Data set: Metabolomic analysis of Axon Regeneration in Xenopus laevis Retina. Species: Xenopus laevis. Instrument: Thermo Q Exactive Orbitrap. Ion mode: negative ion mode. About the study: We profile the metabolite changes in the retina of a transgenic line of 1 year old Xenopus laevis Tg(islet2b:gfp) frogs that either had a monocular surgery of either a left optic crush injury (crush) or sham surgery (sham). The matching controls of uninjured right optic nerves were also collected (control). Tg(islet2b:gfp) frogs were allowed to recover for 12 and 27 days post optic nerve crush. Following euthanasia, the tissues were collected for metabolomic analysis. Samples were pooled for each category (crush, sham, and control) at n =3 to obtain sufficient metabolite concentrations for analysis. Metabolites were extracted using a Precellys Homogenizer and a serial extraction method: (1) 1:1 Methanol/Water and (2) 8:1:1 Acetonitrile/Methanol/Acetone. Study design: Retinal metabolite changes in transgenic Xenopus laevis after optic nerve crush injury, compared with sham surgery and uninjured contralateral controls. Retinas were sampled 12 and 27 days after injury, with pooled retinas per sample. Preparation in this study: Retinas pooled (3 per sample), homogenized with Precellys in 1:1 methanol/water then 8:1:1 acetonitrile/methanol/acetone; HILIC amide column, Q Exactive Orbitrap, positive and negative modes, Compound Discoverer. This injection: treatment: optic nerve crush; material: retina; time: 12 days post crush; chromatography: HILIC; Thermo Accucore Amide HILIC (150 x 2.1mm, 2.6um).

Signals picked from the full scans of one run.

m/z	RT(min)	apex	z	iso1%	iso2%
305.963	3.68	2.2e4	-	-	-
166.832	3.68	1.9e4	-	-	-
307.961	3.68	1.8e4	-	-	-
195.806	3.68	1.6e4	-	-	-
221.852	3.68	1.6e4	-	-	-
197.813	3.68	1.6e4	-	-	-
219.855	3.68	1.6e4	-	-	-
192.928	3.68	1.2e4	-	-	-
224.803	3.68	1.1e4	-	-	-
422.230	3.68	1.1e4	-	-	-
268.076	3.68	1.1e4	-	-	-
199.800	3.68	1.0e4	-	-	-
144.894	3.68	9.4e3	-	-	-
220.100	3.68	9.1e3	-	-	-
238.932	3.68	8.2e3	-	-	-
107.985	3.68	8.0e3	-	-	-
264.935	3.68	7.5e3	-	-	-
218.088	3.68	7.2e3	-	-	-
179.841	3.68	7.1e3	-	-	-
288.088	3.68	6.9e3	-	-	-
170.943	3.68	6.9e3	-	-	-
150.002	3.68	5.4e3	-	-	-
203.947	3.68	4.8e3	-	-	-
267.848	3.68	4.7e3	-	-	-
297.869	3.68	4.5e3	-	-	-
156.996	3.68	4.4e3	-	-	-
150.941	3.68	4.3e3	-	-	-
234.987	3.68	4.3e3	-	-	-
174.864	3.68	4.1e3	-	-	-
124.923	3.68	4.1e3	-	-	-
165.999	3.68	3.9e3	-	-	-
182.810	3.68	3.5e3	-	-	-
438.243	3.68	3.4e3	-	-	-
100.904	3.68	3.1e3	-	-	-
595.326	3.68	3.0e3	-	-	-
405.205	3.68	2.8e3	-	-	-
68.994	3.69	3.9e4	-	-	-
197.813	3.69	8.2e3	-	-	-
638.272	3.69	7.2e3	-	-	-
157.063	3.71	3.2e3	-	-	-
186.001	3.73	4.1e4	-	-	-
498.263	3.73	1.2e4	1	34	-
172.071	3.73	3.8e3	-	-	-
172.103	3.73	3.4e3	-	-	-
478.294	3.73	3.3e3	-	-	-
87.715	3.73	2.8e3	-	-	-
164.004	3.74	8.8e3	-	-	-
248.961	3.76	3.6e4	-	-	-
316.948	3.76	1.8e4	-	-	-
500.279	3.76	1.0e4	-	-	-
172.099	3.76	2.8e3	-	-	-
190.928	3.78	5.8e4	-	-	-
245.947	3.78	1.3e4	-	-	-
129.018	3.78	6.3e3	-	-	-
526.285	3.78	6.1e3	-	-	-
172.027	3.78	4.6e3	-	-	-
526.294	3.78	3.3e3	-	-	-
94.980	3.80	1.9e4	-	-	-
878.498	3.80	4.5e3	1	55	-
232.932	3.80	3.3e3	-	-	-
612.331	3.81	4.2e4	1	39	-
172.065	3.81	7.9e3	-	-	-
259.963	3.81	3.4e3	-	-	-
214.048	3.81	3.0e3	-	-	-
160.007	3.81	2.9e3	-	-	-
133.991	3.81	2.8e3	-	-	-
160.842	3.83	6.3e4	-	-	-
68.994	3.87	2.8e4	-	-	-
614.337	3.87	4.0e3	-	-	-
87.721	3.87	3.0e3	-	-	-
172.100	3.87	3.0e3	-	-	-
134.868	3.87	2.8e3	-	-	-
164.835	3.90	3.8e4	-	-	-
164.004	3.90	7.8e3	-	-	-
107.993	3.92	3.7e4	-	-	-
180.972	3.92	2.6e4	-	-	-
135.970	3.92	2.2e4	-	-	-
566.347	3.92	1.9e4	1	32	-
118.013	3.92	1.8e4	-	-	-
137.008	3.92	1.6e4	-	-	-
130.956	3.92	9.0e3	-	-	-
142.896	3.92	8.5e3	-	-	-
267.953	3.92	7.6e3	-	-	-
129.975	3.92	7.2e3	-	-	-
132.870	3.92	6.0e3	-	-	-
144.991	3.94	2.5e4	-	-	-
540.331	3.94	1.1e4	1	38	-
538.315	3.94	9.0e3	-	-	-
586.315	3.94	4.8e3	-	-	-
789.453	3.94	3.6e3	-	-	-
360.239	3.94	3.4e3	-	-	-
557.321	3.94	3.4e3	-	-	-
137.008	3.97	5.9e3	-	-	-
130.956	3.99	5.2e3	-	-	-
156.056	4.01	2.0e4	-	-	-
189.931	4.02	5.2e4	-	-	-
180.972	4.02	4.8e4	-	-	-
248.961	4.02	3.6e4	-	-	-
135.970	4.02	3.0e4	-	-	-
316.948	4.02	2.0e4	-	-	-
